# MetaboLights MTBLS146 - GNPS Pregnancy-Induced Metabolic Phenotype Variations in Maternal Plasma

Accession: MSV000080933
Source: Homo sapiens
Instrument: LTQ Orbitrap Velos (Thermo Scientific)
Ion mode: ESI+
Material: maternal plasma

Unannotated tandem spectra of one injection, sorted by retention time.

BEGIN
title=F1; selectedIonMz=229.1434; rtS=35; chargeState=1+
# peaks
- 211.129;100
- 147.094;40
- 129.086;34
- 193.137;13
- 111.109;5
- 141.123;4
- 197.107;3
- 185.081;2
- 183.141;2
- 201.117;2
END

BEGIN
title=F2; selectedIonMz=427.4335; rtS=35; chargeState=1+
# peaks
- 339.701;100
- 395.733;99
- 394.818;20
- 413.421;13
- 338.785;5
- 271.194;1
END

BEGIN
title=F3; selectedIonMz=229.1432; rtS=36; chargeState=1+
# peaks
- 211.124;100
- 147.065;38
- 129.085;33
- 193.114;11
- 111.094;6
- 141.103;4
- 197.083;4
- 83.095;4
- 185.023;2
- 200.942;2
- 182.996;1
- 187.092;1
END

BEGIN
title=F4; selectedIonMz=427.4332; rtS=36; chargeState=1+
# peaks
- 395.337;100
- 339.973;67
- 339.361;60
- 396.066;47
- 413.368;14
- 357.421;13
- 271.179;2
- 393.474;1
- 381.290;1
END

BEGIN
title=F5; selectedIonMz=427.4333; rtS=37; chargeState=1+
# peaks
- 395.710;100
- 339.699;96
- 413.410;9
- 271.197;1
END

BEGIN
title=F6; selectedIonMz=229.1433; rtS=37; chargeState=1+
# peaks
- 211.109;100
- 147.055;38
- 129.064;34
- 193.100;11
- 111.133;7
- 83.111;5
- 141.164;4
- 196.996;3
- 101.079;2
- 183.002;2
- 184.973;2
- 201.049;2
- 71.069;2
- 187.113;2
END

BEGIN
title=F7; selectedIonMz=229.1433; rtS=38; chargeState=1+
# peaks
- 211.102;100
- 147.028;37
- 129.035;30
- 193.106;11
- 111.064;6
- 83.092;4
- 141.122;4
- 88.080;3
- 196.974;3
- 182.956;2
- 201.093;1
- 185.008;1
- 173.174;1
- 187.215;1
END

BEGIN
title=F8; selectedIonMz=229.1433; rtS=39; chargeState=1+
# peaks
- 211.133;100
- 147.074;39
- 129.074;32
- 193.137;11
- 111.088;5
- 83.098;5
- 141.094;4
- 197.008;4
- 88.120;3
- 211.815;2
- 101.074;2
- 183.032;2
- 185.145;1
- 201.073;1
- 71.088;1
- 117.128;1
- 187.087;1
END

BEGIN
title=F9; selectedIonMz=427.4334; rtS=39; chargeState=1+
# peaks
- 396.018;100
- 395.385;77
- 340.153;62
- 413.418;22
- 271.236;2
- 414.188;2
- 381.370;1
- 338.011;1
- 358.252;1
END

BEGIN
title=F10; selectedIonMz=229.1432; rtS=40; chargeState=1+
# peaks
- 211.158;100
- 147.093;41
- 129.095;32
- 193.119;12
- 111.119;5
- 141.106;4
- 197.130;4
- 201.107;2
- 185.046;2
- 71.089;1
- 183.035;1
- 212.140;1
END

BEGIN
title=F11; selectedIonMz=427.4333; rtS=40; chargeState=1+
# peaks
- 395.692;100
- 340.035;47
END

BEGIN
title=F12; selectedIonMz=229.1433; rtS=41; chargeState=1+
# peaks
- 211.131;100
- 147.076;40
- 129.065;33
- 193.120;10
- 111.105;6
- 141.086;4
- 88.111;4
- 197.063;4
- 201.128;2
- 183.035;2
- 185.088;2
- 71.100;1
- 187.113;1
END

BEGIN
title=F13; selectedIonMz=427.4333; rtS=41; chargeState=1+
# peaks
- 339.788;100
- 396.194;30
- 413.432;12
- 338.849;4
- 271.232;1
- 414.329;1
END

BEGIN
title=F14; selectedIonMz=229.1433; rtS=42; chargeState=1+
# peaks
- 211.131;100
- 147.078;39
- 129.086;33
- 193.132;12
- 111.084;5
- 83.111;4
- 141.116;4
- 88.110;4
- 197.045;4
- 101.113;3
- 201.069;2
- 185.116;2
- 183.018;1
END

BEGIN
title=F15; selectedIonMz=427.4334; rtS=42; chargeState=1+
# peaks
- 339.777;100
- 396.196;30
- 413.448;12
- 338.884;4
- 271.289;1
- 414.218;1
END

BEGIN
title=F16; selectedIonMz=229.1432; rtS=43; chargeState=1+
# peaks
- 211.123;100
- 147.091;38
- 129.117;31
- 193.137;11
- 111.107;6
- 141.148;4
- 196.998;2
- 185.057;1
- 183.091;1
- 187.176;1
END

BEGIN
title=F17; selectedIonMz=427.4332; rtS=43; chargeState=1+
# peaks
- 395.450;100
- 396.182;29
- 340.178;28
- 413.394;12
END

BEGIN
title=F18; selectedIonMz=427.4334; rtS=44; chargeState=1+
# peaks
- 395.695;100
- 339.729;96
- 413.403;10
- 271.214;1
END

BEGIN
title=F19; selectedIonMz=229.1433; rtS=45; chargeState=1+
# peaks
- 211.158;100
- 147.085;39
- 129.109;31
- 193.158;11
- 111.146;6
- 141.181;4
- 197.143;4
- 183.139;2
- 185.092;1
- 201.089;1
- 187.160;1
- 173.162;1
END

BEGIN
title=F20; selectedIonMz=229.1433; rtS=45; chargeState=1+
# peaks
- 211.135;100
- 147.084;40
- 129.069;33
- 193.108;11
- 111.108;6
- 141.110;5
- 83.117;5
- 197.002;4
- 88.119;4
- 101.126;3
- 185.049;2
- 201.051;2
- 183.057;1
END

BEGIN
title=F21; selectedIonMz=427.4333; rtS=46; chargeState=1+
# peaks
- 340.035;100
- 396.178;52
- 413.392;21
- 271.248;2
- 414.276;2
- 381.268;2
- 393.426;1
END

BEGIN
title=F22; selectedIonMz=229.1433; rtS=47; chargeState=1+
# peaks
- 211.144;100
- 147.075;37
- 129.068;32
- 193.115;10
- 111.119;6
- 88.110;5
- 141.135;4
- 197.040;4
- 101.114;3
- 184.881;2
- 183.221;2
- 201.055;2
- 71.083;2
- 211.951;1
- 173.185;1
END

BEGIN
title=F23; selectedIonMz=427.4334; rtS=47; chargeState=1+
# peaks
- 339.776;100
- 395.998;60
- 395.395;47
- 413.433;12
- 338.838;5
- 271.214;1
- 414.459;1
END

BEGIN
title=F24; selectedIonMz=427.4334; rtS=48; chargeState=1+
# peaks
- 396.183;100
- 340.176;94
- 413.494;42
- 271.221;4
- 381.291;3
- 358.110;2
- 409.314;1
- 269.303;1
- 415.465;1
END

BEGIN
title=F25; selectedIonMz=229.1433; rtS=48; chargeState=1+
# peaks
- 211.099;100
- 147.037;40
- 129.076;33
- 193.101;11
- 111.068;6
- 83.082;5
- 141.140;4
- 197.072;4
- 88.090;4
- 183.134;3
- 201.029;2
- 101.102;2
- 184.995;1
- 71.058;1
- 187.151;1
- 173.086;1
END

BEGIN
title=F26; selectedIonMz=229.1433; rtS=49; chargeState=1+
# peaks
- 211.116;100
- 147.051;36
- 129.079;30
- 193.118;9
- 111.080;6
- 141.100;4
- 83.080;4
- 88.113;4
- 197.017;3
- 101.100;2
- 201.024;2
- 183.037;2
- 184.972;1
- 71.086;1
- 211.991;1
- 102.134;1
END

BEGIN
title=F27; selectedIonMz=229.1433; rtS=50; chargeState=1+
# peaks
- 211.155;100
- 147.087;39
- 129.092;29
- 193.128;12
- 111.098;6
- 141.134;4
- 83.106;4
- 197.046;3
- 183.013;2
- 201.077;2
- 71.080;2
- 185.079;1
END

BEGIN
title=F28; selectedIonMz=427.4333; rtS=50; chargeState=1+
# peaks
- 340.061;100
- 396.144;67
- 413.441;21
- 271.259;2
- 414.228;2
- 358.160;1
- 381.320;1
END

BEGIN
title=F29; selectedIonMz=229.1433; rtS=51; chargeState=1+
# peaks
- 211.181;100
- 147.096;40
- 129.093;32
- 193.135;11
- 111.107;6
- 141.080;4
- 211.808;3
- 197.115;3
- 201.027;2
- 183.122;2
- 185.194;1
- 71.080;1
- 187.181;1
END

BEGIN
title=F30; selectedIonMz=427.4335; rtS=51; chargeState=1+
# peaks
- 396.001;100
- 395.392;80
- 340.120;54
- 413.394;19
- 271.205;2
- 381.306;1
- 414.243;1
- 393.393;1
END

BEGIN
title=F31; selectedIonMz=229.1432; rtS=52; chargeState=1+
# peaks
- 211.146;100
- 147.060;39
- 129.083;31
- 193.144;13
- 111.100;6
- 83.116;4
- 141.063;4
- 197.004;3
- 201.097;2
- 101.115;2
- 71.106;1
- 183.023;1
- 199.140;1
- 185.072;1
END

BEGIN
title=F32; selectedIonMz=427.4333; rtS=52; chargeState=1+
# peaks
- 339.780;100
- 395.461;90
- 396.107;29
- 413.417;11
- 338.921;5
- 271.202;1
END

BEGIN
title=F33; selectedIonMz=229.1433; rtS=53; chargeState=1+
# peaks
- 211.092;100
- 147.045;40
- 129.049;33
- 193.125;11
- 111.065;7
- 141.084;4
- 88.093;4
- 83.105;4
- 197.010;4
- 101.126;3
- 183.028;2
- 71.071;2
- 185.055;2
- 201.020;2
- 198.988;1
END

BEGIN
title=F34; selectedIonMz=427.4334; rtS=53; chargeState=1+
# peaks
- 339.722;100
- 396.010;61
- 395.402;45
- 413.409;11
END

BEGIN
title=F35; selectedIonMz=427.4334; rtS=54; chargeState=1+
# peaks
- 339.741;100
- 396.108;29
- 413.420;10
- 393.683;1
END

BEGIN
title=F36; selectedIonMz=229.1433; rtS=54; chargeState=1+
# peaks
- 211.106;100
- 147.035;42
- 129.031;33
- 193.059;13
- 111.068;6
- 141.144;4
- 88.120;3
- 197.005;3
- 101.068;2
- 182.948;2
- 201.108;2
- 185.138;2
- 187.050;1
END

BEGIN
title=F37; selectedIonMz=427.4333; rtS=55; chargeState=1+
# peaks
- 339.789;100
- 396.188;27
- 413.407;12
- 338.880;6
END

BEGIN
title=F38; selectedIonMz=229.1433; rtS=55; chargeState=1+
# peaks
- 211.116;100
- 147.066;43
- 129.078;35
- 193.083;12
- 111.058;7
- 141.092;4
- 83.098;4
- 88.095;4
- 197.047;3
- 185.105;2
- 101.098;2
- 183.066;2
- 201.042;1
- 211.963;1
- 187.147;1
- 117.086;1
END

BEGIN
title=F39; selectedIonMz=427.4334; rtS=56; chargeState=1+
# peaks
- 339.752;100
- 395.416;85
- 396.117;32
- 413.404;10
- 338.778;3
END

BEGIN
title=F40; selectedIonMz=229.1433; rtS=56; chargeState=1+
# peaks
- 211.126;100
- 147.095;41
- 129.096;34
- 193.121;11
- 111.089;6
- 141.110;4
- 83.087;4
- 88.101;4
- 197.007;3
- 101.108;2
- 201.065;2
- 185.056;2
- 183.066;1
- 187.153;1
END

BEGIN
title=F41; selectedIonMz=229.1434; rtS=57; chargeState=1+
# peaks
- 211.137;100
- 147.074;40
- 129.100;33
- 193.138;13
- 111.129;6
- 141.129;4
- 88.104;4
- 197.014;4
- 201.113;2
- 183.007;2
- 185.021;2
- 187.073;1
END

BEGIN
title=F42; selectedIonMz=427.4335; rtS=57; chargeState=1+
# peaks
- 340.122;100
- 396.119;98
- 413.443;38
- 271.228;3
- 381.296;2
- 393.214;2
- 414.937;2
- 353.427;1
END

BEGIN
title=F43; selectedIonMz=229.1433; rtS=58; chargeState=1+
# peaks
- 211.147;100
- 147.099;39
- 129.104;33
- 193.139;11
- 211.793;4
- 197.065;3
- 101.141;2
- 183.053;2
- 201.107;2
- 185.083;1
- 187.212;1
END

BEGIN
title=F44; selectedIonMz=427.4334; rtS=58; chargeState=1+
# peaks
- 395.459;100
- 396.190;32
- 340.187;31
- 413.452;12
- 271.281;1
- 414.191;1
END

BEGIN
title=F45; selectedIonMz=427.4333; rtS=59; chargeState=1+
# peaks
- 395.705;100
- 339.774;93
- 413.416;10
END

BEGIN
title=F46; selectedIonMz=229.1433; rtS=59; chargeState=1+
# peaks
- 211.133;100
- 147.074;39
- 129.067;32
- 193.093;12
- 111.080;6
- 83.104;5
- 141.104;5
- 197.057;3
- 101.074;3
- 183.070;2
- 201.125;2
- 185.090;2
- 173.145;1
END

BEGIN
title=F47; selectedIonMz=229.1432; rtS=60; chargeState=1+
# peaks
- 211.124;100
- 147.047;39
- 129.074;32
- 193.101;12
- 111.086;6
- 141.074;4
- 88.101;4
- 197.027;3
- 101.135;3
- 183.049;2
- 201.017;2
- 211.992;1
- 185.032;1
END

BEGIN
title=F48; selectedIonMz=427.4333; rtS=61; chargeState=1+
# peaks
- 339.689;100
- 395.986;57
- 395.380;50
- 413.386;10
- 357.430;9
- 394.468;9
- 271.188;1
END

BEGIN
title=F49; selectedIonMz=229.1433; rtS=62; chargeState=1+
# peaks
- 211.127;100
- 147.070;38
- 129.063;33
- 193.105;12
- 111.082;6
- 141.075;4
- 83.109;4
- 196.980;3
- 101.122;2
- 185.064;2
- 182.935;2
- 201.015;2
- 102.126;1
END

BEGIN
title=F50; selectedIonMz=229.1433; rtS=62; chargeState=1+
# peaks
- 211.143;100
- 147.068;40
- 129.066;34
- 193.122;9
- 111.105;7
- 88.120;3
- 197.059;3
- 182.964;2
- 185.039;2
- 201.025;2
- 212.037;1
END

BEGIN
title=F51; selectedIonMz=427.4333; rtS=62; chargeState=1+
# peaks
- 396.183;100
- 340.181;99
- 413.415;41
- 271.222;3
- 414.146;2
- 381.314;2
- 414.991;2
- 358.105;2
- 338.006;1
- 409.376;1
- 393.014;1
END
